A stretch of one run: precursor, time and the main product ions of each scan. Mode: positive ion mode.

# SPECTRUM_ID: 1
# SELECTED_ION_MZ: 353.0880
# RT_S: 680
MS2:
135.044 | 100
135.110 | 2
136.048 | 10
143.050 | 4
149.022 | 24
161.061 | 2
163.037 | 16
173.061 | 3
175.042 | 3
203.075 | 2
307.093 | 4
317.077 | 6
318.090 | 3
323.094 | 10
324.127 | 2
335.087 | 3

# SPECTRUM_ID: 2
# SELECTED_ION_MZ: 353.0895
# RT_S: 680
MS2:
135.043 | 100
136.047 | 9
143.049 | 3
149.023 | 21
161.056 | 2
163.038 | 20
164.041 | 4
173.058 | 2
201.086 | 3
203.067 | 4
305.065 | 2
307.092 | 4
317.081 | 3
323.095 | 5
335.094 | 6
336.084 | 2

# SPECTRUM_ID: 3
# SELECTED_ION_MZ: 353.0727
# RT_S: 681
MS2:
135.044 | 100
136.048 | 5
137.048 | 2
143.071 | 3
149.023 | 18
163.037 | 21
173.062 | 4
175.034 | 5
201.052 | 2
203.074 | 3
277.081 | 2
305.072 | 3
307.092 | 4
317.074 | 4
323.091 | 6
335.100 | 3

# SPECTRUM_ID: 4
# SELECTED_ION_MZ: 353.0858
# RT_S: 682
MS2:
135.043 | 100
136.047 | 11
149.021 | 23
163.037 | 13
173.056 | 6
201.054 | 2
249.090 | 3
277.126 | 2
287.066 | 3
305.077 | 2
317.076 | 3
323.091 | 8
335.119 | 2

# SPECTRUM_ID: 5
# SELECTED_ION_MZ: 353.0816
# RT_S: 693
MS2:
135.044 | 100
136.048 | 11
149.023 | 17
150.027 | 3
173.060 | 3
201.053 | 4
203.067 | 4
323.089 | 9

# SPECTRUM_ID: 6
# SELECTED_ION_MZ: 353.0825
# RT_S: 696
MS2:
135.044 | 100
136.047 | 12
143.050 | 2
149.022 | 17
173.060 | 3
201.052 | 2
203.070 | 3
323.091 | 6

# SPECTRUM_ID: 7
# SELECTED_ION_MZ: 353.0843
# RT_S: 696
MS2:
135.044 | 100
136.047 | 11
143.047 | 2
149.023 | 18
173.057 | 3
201.053 | 3
203.070 | 3
323.090 | 6

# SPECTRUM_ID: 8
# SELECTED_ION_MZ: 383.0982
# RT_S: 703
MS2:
79.052 | 6
135.044 | 100
136.047 | 17
149.023 | 19
165.056 | 28
166.060 | 10
167.099 | 5
179.035 | 17
203.070 | 8
233.082 | 6
234.097 | 8
234.181 | 6
347.091 | 8
353.118 | 11

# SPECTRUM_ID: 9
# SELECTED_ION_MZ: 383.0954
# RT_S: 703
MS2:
135.044 | 100
136.048 | 7
145.073 | 5
149.024 | 13
165.053 | 42
166.055 | 5
173.082 | 4
179.039 | 9
180.045 | 6
203.077 | 4
353.099 | 9

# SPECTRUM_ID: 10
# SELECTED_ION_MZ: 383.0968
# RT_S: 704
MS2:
135.044 | 100
136.048 | 8
149.024 | 13
165.054 | 24
179.031 | 11
203.070 | 5
353.109 | 9

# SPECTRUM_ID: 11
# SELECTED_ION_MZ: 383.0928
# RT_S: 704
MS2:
135.043 | 100
136.046 | 6
136.077 | 6
149.025 | 13
165.057 | 17
179.036 | 18
203.073 | 10
217.050 | 5
275.255 | 4
353.100 | 11

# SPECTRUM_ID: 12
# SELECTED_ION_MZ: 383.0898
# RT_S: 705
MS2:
135.046 | 100
136.050 | 13
149.025 | 20
165.054 | 26
173.063 | 7
179.034 | 18
203.067 | 10
232.059 | 5
352.162 | 7
353.096 | 7

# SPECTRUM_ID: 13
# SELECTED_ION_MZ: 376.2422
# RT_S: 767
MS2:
209.132 | 23
210.141 | 20
275.174 | 20
292.201 | 43
293.190 | 37
293.346 | 17
302.189 | 100
348.334 | 18

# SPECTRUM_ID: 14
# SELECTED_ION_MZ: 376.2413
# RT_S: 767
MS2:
74.061 | 15
209.124 | 27
210.126 | 22
218.142 | 15
274.276 | 15
275.179 | 34
292.199 | 82
293.188 | 100
294.188 | 27
294.275 | 14
302.189 | 86
358.249 | 30

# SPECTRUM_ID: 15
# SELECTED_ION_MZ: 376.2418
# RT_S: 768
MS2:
125.099 | 7
208.142 | 8
209.131 | 37
219.110 | 16
275.180 | 18
292.202 | 69
293.184 | 91
293.349 | 7
294.189 | 13
294.222 | 9
302.186 | 100
303.187 | 23
358.249 | 23
358.305 | 8
359.272 | 12

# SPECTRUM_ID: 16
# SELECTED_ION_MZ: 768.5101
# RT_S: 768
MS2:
376.260 | 100
377.265 | 22
393.284 | 71
393.410 | 8
394.292 | 25
542.074 | 4

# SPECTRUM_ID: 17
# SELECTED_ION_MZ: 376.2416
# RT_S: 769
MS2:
125.067 | 11
126.051 | 6
126.078 | 6
159.125 | 5
191.120 | 5
208.143 | 5
209.128 | 34
210.130 | 14
218.132 | 8
219.123 | 9
274.187 | 7
275.174 | 18
292.204 | 72
292.305 | 9
292.358 | 5
293.187 | 85
294.187 | 12
302.186 | 100
303.194 | 20
358.247 | 11
358.430 | 5
359.250 | 7

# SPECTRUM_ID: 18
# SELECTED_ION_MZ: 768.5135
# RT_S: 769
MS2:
376.262 | 100
376.392 | 3
377.262 | 24
378.280 | 4
393.284 | 58
394.289 | 19
395.290 | 2
571.764 | 3
638.697 | 3

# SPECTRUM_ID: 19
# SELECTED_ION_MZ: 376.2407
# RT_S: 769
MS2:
126.056 | 7
208.137 | 12
209.129 | 44
210.125 | 8
218.124 | 10
274.176 | 4
275.171 | 12
276.164 | 4
292.202 | 70
293.193 | 59
294.189 | 8
302.186 | 100
303.191 | 17
304.191 | 5
358.244 | 13
359.259 | 4

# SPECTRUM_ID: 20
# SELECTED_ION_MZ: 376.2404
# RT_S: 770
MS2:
57.069 | 6
208.153 | 5
209.130 | 37
210.124 | 9
218.133 | 9
219.120 | 6
275.182 | 13
292.202 | 86
293.187 | 88
294.190 | 13
302.185 | 100
303.194 | 25
358.243 | 23

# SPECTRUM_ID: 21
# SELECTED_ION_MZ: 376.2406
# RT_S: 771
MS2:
209.130 | 45
210.123 | 5
218.131 | 13
274.186 | 8
275.176 | 13
292.201 | 72
293.191 | 72
294.192 | 12
302.188 | 100
303.186 | 23
358.249 | 11

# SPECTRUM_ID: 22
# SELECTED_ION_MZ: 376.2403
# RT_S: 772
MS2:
208.141 | 6
209.129 | 44
210.126 | 7
218.124 | 13
275.172 | 13
276.170 | 5
292.201 | 61
293.184 | 70
294.187 | 13
302.186 | 100
303.187 | 26
343.227 | 4
358.247 | 20

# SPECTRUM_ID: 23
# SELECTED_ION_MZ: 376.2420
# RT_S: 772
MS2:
126.055 | 6
208.152 | 6
209.129 | 44
210.129 | 10
218.128 | 16
219.118 | 13
275.175 | 18
292.204 | 68
293.186 | 74
294.199 | 16
302.187 | 100
303.191 | 23
358.245 | 25
359.253 | 6
360.246 | 5

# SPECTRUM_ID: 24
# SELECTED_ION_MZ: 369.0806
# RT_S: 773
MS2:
115.054 | 13
135.043 | 100
136.050 | 7
143.049 | 17
145.061 | 7
149.024 | 23
150.027 | 6
159.043 | 6
161.056 | 6
162.066 | 6
173.057 | 61
174.064 | 10
185.063 | 12
187.043 | 23
199.039 | 13
201.053 | 5
217.047 | 19
218.054 | 9
237.057 | 6
267.064 | 6
291.074 | 5

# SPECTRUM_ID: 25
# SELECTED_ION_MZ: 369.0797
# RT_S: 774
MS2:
115.054 | 13
123.049 | 6
131.049 | 8
135.045 | 100
136.046 | 10
143.047 | 26
144.058 | 7
145.071 | 5
149.021 | 15
152.036 | 5
159.045 | 6
161.091 | 6
173.060 | 54
185.059 | 11
187.038 | 11
199.040 | 15
217.047 | 32
217.096 | 8
218.052 | 6
219.066 | 7
247.062 | 7
267.068 | 11

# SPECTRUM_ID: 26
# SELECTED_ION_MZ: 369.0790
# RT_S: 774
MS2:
115.054 | 11
131.051 | 8
135.044 | 100
136.049 | 11
143.049 | 28
145.066 | 5
149.028 | 9
159.042 | 8
161.060 | 4
173.060 | 67
174.065 | 7
179.033 | 4
185.060 | 12
187.038 | 18
199.043 | 9
201.054 | 6
217.055 | 13
218.059 | 6
237.052 | 4
263.070 | 5
267.066 | 5
277.084 | 7

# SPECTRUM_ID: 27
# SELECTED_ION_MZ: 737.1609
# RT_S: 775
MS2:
135.043 | 37
173.070 | 6
185.061 | 4
204.072 | 7
217.047 | 78
218.051 | 13
229.057 | 8
230.060 | 5
247.060 | 100
248.063 | 17
249.064 | 5
267.063 | 14
277.062 | 4
307.108 | 9
351.087 | 21
351.228 | 5
352.081 | 7
369.093 | 12
376.271 | 4

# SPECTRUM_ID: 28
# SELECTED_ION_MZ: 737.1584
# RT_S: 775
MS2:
135.043 | 31
143.058 | 4
173.054 | 7
185.058 | 6
203.076 | 4
217.050 | 50
218.056 | 6
229.048 | 15
247.060 | 100
248.066 | 15
267.065 | 9
336.026 | 4
351.089 | 15
351.140 | 9
352.103 | 6
369.094 | 11
369.159 | 6

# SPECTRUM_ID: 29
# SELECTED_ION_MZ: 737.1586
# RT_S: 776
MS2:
135.042 | 22
149.037 | 7
185.059 | 6
203.068 | 8
217.052 | 48
218.064 | 7
229.045 | 10
230.057 | 8
247.060 | 100
248.065 | 13
267.055 | 10
351.078 | 25
351.125 | 19
369.103 | 13
385.389 | 6
423.775 | 5

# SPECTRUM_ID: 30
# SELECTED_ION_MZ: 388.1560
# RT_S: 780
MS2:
129.072 | 17
131.049 | 11
135.044 | 100
136.048 | 12
151.075 | 50
157.063 | 32
159.048 | 12
161.061 | 15
165.056 | 19
173.060 | 73
175.073 | 34
177.090 | 20
185.057 | 11
187.074 | 44
189.093 | 35
201.093 | 16
203.067 | 15
203.112 | 14
205.086 | 15
231.099 | 11
233.088 | 10
323.131 | 30

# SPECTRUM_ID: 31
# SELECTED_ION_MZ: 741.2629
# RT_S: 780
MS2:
135.045 | 36
151.074 | 14
167.069 | 6
173.059 | 40
174.061 | 7
185.058 | 7
189.091 | 33
201.091 | 19
203.071 | 53
204.076 | 7
219.101 | 23
231.101 | 15
233.081 | 96
234.088 | 14
249.112 | 51
282.088 | 8
283.096 | 17
323.126 | 12
335.129 | 30
336.131 | 10
353.137 | 100
354.141 | 27

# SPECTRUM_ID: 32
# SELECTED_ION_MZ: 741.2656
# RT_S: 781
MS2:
135.045 | 34
151.076 | 13
173.059 | 38
185.059 | 7
189.092 | 28
201.095 | 18
203.070 | 57
204.074 | 7
219.103 | 24
220.105 | 4
231.101 | 17
233.081 | 100
234.084 | 14
249.112 | 30
282.086 | 7
283.098 | 12
323.130 | 13
324.128 | 4
335.128 | 28
336.134 | 10
353.139 | 95
354.141 | 19

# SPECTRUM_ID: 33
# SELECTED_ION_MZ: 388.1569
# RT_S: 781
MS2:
135.044 | 100
136.046 | 20
145.064 | 10
149.022 | 10
151.076 | 56
157.063 | 22
161.060 | 13
165.053 | 17
173.058 | 88
174.063 | 17
175.074 | 17
177.091 | 11
185.060 | 17
187.075 | 39
189.094 | 35
201.091 | 18
203.080 | 15
203.096 | 19
282.085 | 11
323.128 | 16
324.127 | 11
335.126 | 14

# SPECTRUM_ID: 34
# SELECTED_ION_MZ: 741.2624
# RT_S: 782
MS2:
135.044 | 35
151.075 | 12
173.061 | 38
174.064 | 4
185.059 | 6
189.090 | 23
190.096 | 5
201.089 | 13
203.070 | 48
204.077 | 6
219.102 | 21
231.102 | 17
233.082 | 92
234.083 | 13
249.112 | 26
282.090 | 7
283.095 | 13
323.128 | 14
335.129 | 28
336.135 | 7
353.139 | 100
354.143 | 22

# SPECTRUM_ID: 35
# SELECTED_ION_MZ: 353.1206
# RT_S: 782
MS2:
135.044 | 100
136.051 | 12
151.074 | 23
188.082 | 17
201.090 | 61
203.105 | 13
231.101 | 25
252.078 | 30
267.065 | 12
268.072 | 17
274.097 | 10
282.087 | 37
283.093 | 20
289.083 | 10
292.110 | 13
295.095 | 13
303.098 | 9
304.107 | 32
305.116 | 17
308.104 | 21
320.107 | 14
335.125 | 11

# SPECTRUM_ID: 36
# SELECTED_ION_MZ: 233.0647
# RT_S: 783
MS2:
115.054 | 62
116.061 | 10
117.068 | 13
127.057 | 7
129.068 | 14
135.044 | 18
143.048 | 68
144.052 | 6
145.065 | 32
155.057 | 6
156.074 | 8
157.063 | 14
158.073 | 5
172.095 | 10
173.060 | 100
174.062 | 10
185.060 | 76
186.063 | 19
187.072 | 16
188.085 | 9
189.082 | 6
216.080 | 6

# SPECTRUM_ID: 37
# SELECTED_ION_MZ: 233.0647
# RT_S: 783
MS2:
91.056 | 5
115.054 | 31
116.056 | 12
117.071 | 13
127.052 | 6
129.068 | 12
135.045 | 21
143.050 | 83
145.064 | 27
155.055 | 7
157.067 | 5
170.066 | 6
172.088 | 13
173.058 | 100
173.147 | 7
174.064 | 5
175.080 | 5
185.059 | 74
186.068 | 14
187.070 | 10
201.106 | 8
217.170 | 5

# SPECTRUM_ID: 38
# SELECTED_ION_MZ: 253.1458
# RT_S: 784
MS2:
69.069 | 4
81.071 | 17
91.057 | 10
94.086 | 4
95.084 | 8
97.097 | 4
105.070 | 35
107.085 | 5
109.099 | 8
115.027 | 4
119.085 | 100
120.088 | 9
121.104 | 16
123.114 | 8
131.086 | 5
135.036 | 5
137.130 | 10
147.115 | 13
149.136 | 6
161.135 | 5
203.187 | 4
207.186 | 4

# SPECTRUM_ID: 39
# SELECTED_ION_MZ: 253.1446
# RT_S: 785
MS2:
69.068 | 4
77.038 | 4
79.056 | 3
81.071 | 10
93.069 | 9
95.085 | 6
105.070 | 39
106.073 | 3
107.084 | 4
109.099 | 6
111.027 | 4
119.086 | 100
120.089 | 3
121.102 | 8
123.118 | 7
133.102 | 10
135.039 | 6
135.115 | 4
137.133 | 7
147.113 | 11
177.166 | 4
203.179 | 7

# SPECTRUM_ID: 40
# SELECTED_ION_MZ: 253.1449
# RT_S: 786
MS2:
79.056 | 4
81.070 | 12
91.053 | 7
93.069 | 9
95.085 | 23
105.069 | 39
106.070 | 7
107.083 | 9
109.103 | 5
117.035 | 4
119.085 | 100
120.090 | 14
121.067 | 3
121.102 | 14
123.114 | 11
129.038 | 3
133.100 | 11
135.114 | 11
137.131 | 6
147.115 | 12
161.128 | 3
203.177 | 7

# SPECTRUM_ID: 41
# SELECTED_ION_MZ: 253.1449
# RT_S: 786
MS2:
69.067 | 5
79.058 | 6
81.071 | 9
82.074 | 4
91.055 | 5
93.072 | 5
95.087 | 11
97.101 | 4
105.070 | 35
107.084 | 7
109.104 | 9
119.085 | 100
120.087 | 7
121.100 | 9
123.115 | 6
133.102 | 10
135.114 | 5
137.131 | 5
147.119 | 11
148.117 | 6
161.133 | 4
203.175 | 12

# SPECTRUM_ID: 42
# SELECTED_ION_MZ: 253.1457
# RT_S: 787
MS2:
62.998 | 3
67.054 | 7
69.069 | 5
81.069 | 17
93.067 | 6
95.086 | 16
96.087 | 5
105.071 | 28
106.072 | 4
107.097 | 5
109.107 | 5
119.086 | 100
120.094 | 5
121.100 | 12
123.117 | 10
133.101 | 7
135.114 | 5
137.137 | 6
147.114 | 10
149.132 | 4
161.134 | 5
203.180 | 8

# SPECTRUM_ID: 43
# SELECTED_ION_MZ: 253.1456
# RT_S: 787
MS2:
67.058 | 3
69.070 | 3
70.093 | 4
79.051 | 4
81.069 | 15
83.087 | 4
91.053 | 9
93.070 | 8
95.085 | 10
105.070 | 35
107.085 | 7
108.092 | 4
109.103 | 9
119.086 | 100
120.091 | 10
121.101 | 13
123.117 | 11
135.117 | 5
147.117 | 10
148.116 | 5
149.133 | 8
203.177 | 10

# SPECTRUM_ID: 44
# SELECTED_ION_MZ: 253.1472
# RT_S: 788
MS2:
69.074 | 5
72.940 | 5
81.067 | 11
93.069 | 8
95.087 | 14
97.110 | 5
105.071 | 41
107.087 | 15
109.101 | 12
117.065 | 6
119.085 | 100
120.087 | 12
121.098 | 9
123.114 | 19
124.121 | 5
133.101 | 17
135.117 | 9
137.133 | 6
147.117 | 10
161.131 | 5
203.174 | 12
204.177 | 5

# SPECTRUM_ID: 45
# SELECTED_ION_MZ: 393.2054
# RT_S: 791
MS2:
95.050 | 8
119.078 | 6
175.146 | 11
191.143 | 17
201.128 | 13
209.151 | 9
219.137 | 17
229.165 | 7
251.160 | 9
255.160 | 9
297.172 | 19
376.260 | 100
377.262 | 41
378.386 | 5

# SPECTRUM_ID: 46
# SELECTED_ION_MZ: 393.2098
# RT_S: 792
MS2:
67.052 | 10
95.048 | 20
119.084 | 8
133.106 | 11
137.112 | 6
149.098 | 6
175.149 | 17
177.122 | 13
191.145 | 30
192.157 | 6
201.134 | 30
202.130 | 8
203.143 | 7
209.152 | 10
219.139 | 28
237.148 | 6
246.982 | 5
251.169 | 6
255.161 | 10
297.168 | 18
376.259 | 100
377.261 | 41

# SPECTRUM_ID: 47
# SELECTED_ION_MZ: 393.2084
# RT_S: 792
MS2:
95.049 | 24
96.052 | 8
119.087 | 17
133.099 | 25
173.131 | 9
175.152 | 25
191.142 | 60
192.149 | 7
201.130 | 27
202.136 | 12
203.145 | 10
209.155 | 15
219.140 | 47
220.141 | 11
233.162 | 7
237.180 | 7
251.163 | 11
255.170 | 10
297.169 | 27
315.205 | 10
376.259 | 100
377.258 | 20

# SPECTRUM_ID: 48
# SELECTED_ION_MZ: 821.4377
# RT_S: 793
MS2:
113.095 | 20
201.131 | 12
203.144 | 7
205.160 | 9
245.155 | 6
251.168 | 7
287.204 | 8
297.173 | 42
298.180 | 17
309.166 | 28
315.190 | 30
316.201 | 6
323.200 | 10
333.207 | 23
334.202 | 8
357.207 | 23
358.200 | 6
375.214 | 100
376.220 | 25
393.226 | 47
394.226 | 10
411.232 | 8

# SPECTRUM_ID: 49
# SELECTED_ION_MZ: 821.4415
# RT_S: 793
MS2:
113.098 | 17
175.148 | 7
201.136 | 8
205.163 | 5
237.148 | 5
251.163 | 7
255.156 | 7
297.172 | 42
298.172 | 8
305.219 | 7
309.166 | 21
315.189 | 23
316.196 | 11
323.192 | 5
333.205 | 15
357.209 | 19
358.212 | 8
375.217 | 100
376.227 | 12
393.223 | 40
394.235 | 6
411.242 | 7

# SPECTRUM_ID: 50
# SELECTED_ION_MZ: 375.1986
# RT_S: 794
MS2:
67.055 | 25
83.049 | 69
95.049 | 100
113.099 | 10
119.083 | 9
133.108 | 8
149.097 | 7
173.130 | 9
177.125 | 7
191.143 | 25
201.126 | 42
202.135 | 11
203.144 | 8
209.127 | 7
219.135 | 7
231.135 | 7
233.150 | 7
241.194 | 9
287.198 | 7
297.185 | 21
315.195 | 25
316.197 | 9

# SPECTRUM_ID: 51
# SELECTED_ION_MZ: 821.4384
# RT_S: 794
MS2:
113.097 | 21
175.151 | 5
191.147 | 6
201.125 | 7
233.150 | 5
237.146 | 4
247.143 | 5
255.163 | 5
287.201 | 6
297.178 | 40
298.178 | 12
309.168 | 27
315.191 | 21
316.183 | 6
323.186 | 6
333.202 | 18
357.212 | 16
375.217 | 100
376.220 | 21
393.225 | 43
394.230 | 11
411.240 | 7

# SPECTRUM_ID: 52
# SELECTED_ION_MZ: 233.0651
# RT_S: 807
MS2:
115.054 | 85
116.055 | 6
117.069 | 11
129.066 | 9
135.044 | 7
143.049 | 97
144.049 | 8
145.065 | 26
146.063 | 5
155.056 | 5
173.059 | 91
174.064 | 19
175.070 | 6
185.059 | 100
186.062 | 18

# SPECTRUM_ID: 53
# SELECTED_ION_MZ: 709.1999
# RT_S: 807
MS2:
135.043 | 46
136.043 | 5
145.065 | 6
151.039 | 5
152.034 | 3
161.061 | 6
173.061 | 52
174.064 | 8
185.056 | 10
187.074 | 6
203.070 | 71
204.073 | 9
204.158 | 3
233.082 | 100
234.084 | 14
267.074 | 6
289.079 | 5
307.105 | 9
308.079 | 3
319.104 | 7
337.109 | 29
338.104 | 4

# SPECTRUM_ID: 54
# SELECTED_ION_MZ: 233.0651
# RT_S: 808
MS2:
103.053 | 5
115.054 | 54
116.057 | 6
117.070 | 21
129.073 | 8
143.050 | 92
144.055 | 6
145.066 | 23
155.056 | 8
159.119 | 5
173.061 | 100
174.065 | 13
185.058 | 92
186.065 | 13

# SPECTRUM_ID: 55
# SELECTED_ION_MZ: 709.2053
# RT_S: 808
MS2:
135.045 | 34
136.044 | 3
145.063 | 3
151.036 | 4
161.071 | 4
173.061 | 58
174.062 | 6
185.062 | 14
187.077 | 7
203.071 | 75
204.080 | 9
205.077 | 4
215.070 | 5
233.083 | 100
234.084 | 18
267.055 | 5
307.096 | 3
319.102 | 11
320.079 | 3
325.108 | 4
337.109 | 31
338.113 | 8

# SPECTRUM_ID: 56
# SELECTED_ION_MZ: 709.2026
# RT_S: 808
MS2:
135.044 | 32
136.047 | 4
145.064 | 3
151.039 | 5
161.061 | 3
173.060 | 53
174.064 | 5
185.058 | 12
187.074 | 6
203.071 | 58
204.073 | 7
215.073 | 6
233.082 | 100
234.085 | 18
267.063 | 4
289.090 | 2
307.100 | 4
319.101 | 6
337.107 | 23
338.114 | 4

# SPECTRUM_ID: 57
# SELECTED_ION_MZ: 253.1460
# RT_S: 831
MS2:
65.034 | 6
67.067 | 7
79.055 | 12
81.071 | 24
93.070 | 8
95.084 | 16
105.069 | 61
106.078 | 7
107.083 | 15
109.100 | 18
111.024 | 7
119.085 | 100
120.095 | 13
121.102 | 21
123.117 | 14
133.104 | 11
134.126 | 8
135.120 | 11
147.121 | 19
161.131 | 18
164.156 | 6
203.211 | 9

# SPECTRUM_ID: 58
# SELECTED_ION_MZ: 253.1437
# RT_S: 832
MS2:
69.070 | 9
79.053 | 8
81.071 | 17
83.085 | 10
91.054 | 18
93.067 | 9
95.087 | 21
105.071 | 36
107.089 | 9
109.102 | 16
119.086 | 100
120.090 | 8
121.098 | 20
123.117 | 18
133.102 | 16
135.115 | 14
147.115 | 22
148.124 | 9
149.132 | 9
150.154 | 7
177.159 | 9
203.188 | 13

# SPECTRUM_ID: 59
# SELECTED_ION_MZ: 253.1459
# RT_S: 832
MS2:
67.060 | 4
69.068 | 5
81.070 | 21
85.057 | 4
91.053 | 8
93.071 | 7
95.083 | 11
105.070 | 25
106.075 | 4
107.085 | 25
109.102 | 13
111.026 | 5
119.085 | 100
120.092 | 4
121.101 | 10
123.120 | 5
129.046 | 4
133.102 | 8
147.122 | 13
148.123 | 4
161.129 | 6
203.180 | 11

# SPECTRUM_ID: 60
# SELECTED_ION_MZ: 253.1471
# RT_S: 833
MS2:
79.055 | 8
81.070 | 20
91.054 | 9
95.085 | 13
103.029 | 8
105.070 | 29
106.073 | 5
107.085 | 30
109.100 | 16
119.086 | 100
121.102 | 19
123.027 | 5
123.121 | 12
133.104 | 5
135.111 | 7
137.131 | 6
145.116 | 6
147.120 | 16
148.122 | 8
161.127 | 10
177.182 | 6
203.176 | 11

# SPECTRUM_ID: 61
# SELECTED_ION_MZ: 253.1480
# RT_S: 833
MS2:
69.070 | 8
79.054 | 7
81.070 | 16
91.030 | 6
91.061 | 8
93.069 | 11
95.086 | 27
105.070 | 41
107.084 | 20
109.099 | 11
111.029 | 6
117.036 | 12
119.086 | 100
120.087 | 6
121.099 | 15
123.116 | 9
133.101 | 14
147.116 | 33
147.176 | 7
149.126 | 7
161.123 | 13
203.180 | 11

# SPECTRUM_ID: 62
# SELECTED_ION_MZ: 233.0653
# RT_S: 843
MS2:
103.051 | 3
115.055 | 46
116.056 | 6
117.070 | 9
127.060 | 6
129.063 | 3
135.041 | 6
143.048 | 84
144.049 | 8
145.062 | 16
146.057 | 4
155.053 | 6
157.072 | 3
173.058 | 100
174.061 | 13
185.061 | 68
186.062 | 7

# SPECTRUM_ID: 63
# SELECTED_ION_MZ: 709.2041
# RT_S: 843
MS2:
135.044 | 41
136.050 | 2
145.064 | 2
151.040 | 4
161.060 | 2
173.061 | 52
174.064 | 5
185.059 | 10
186.061 | 3
187.076 | 6
203.069 | 53
204.073 | 7
205.082 | 4
215.072 | 5
233.081 | 100
234.083 | 13
267.063 | 3
307.096 | 6
319.093 | 8
337.105 | 24
337.170 | 5
338.111 | 5

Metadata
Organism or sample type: Eremophila goodwinii
Acquired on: micrOTOF-Q II
Preparation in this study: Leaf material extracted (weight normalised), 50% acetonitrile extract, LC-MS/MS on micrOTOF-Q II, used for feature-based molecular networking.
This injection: material: leaf extract; phylogenetic clade: h12; setting: eremean
Study: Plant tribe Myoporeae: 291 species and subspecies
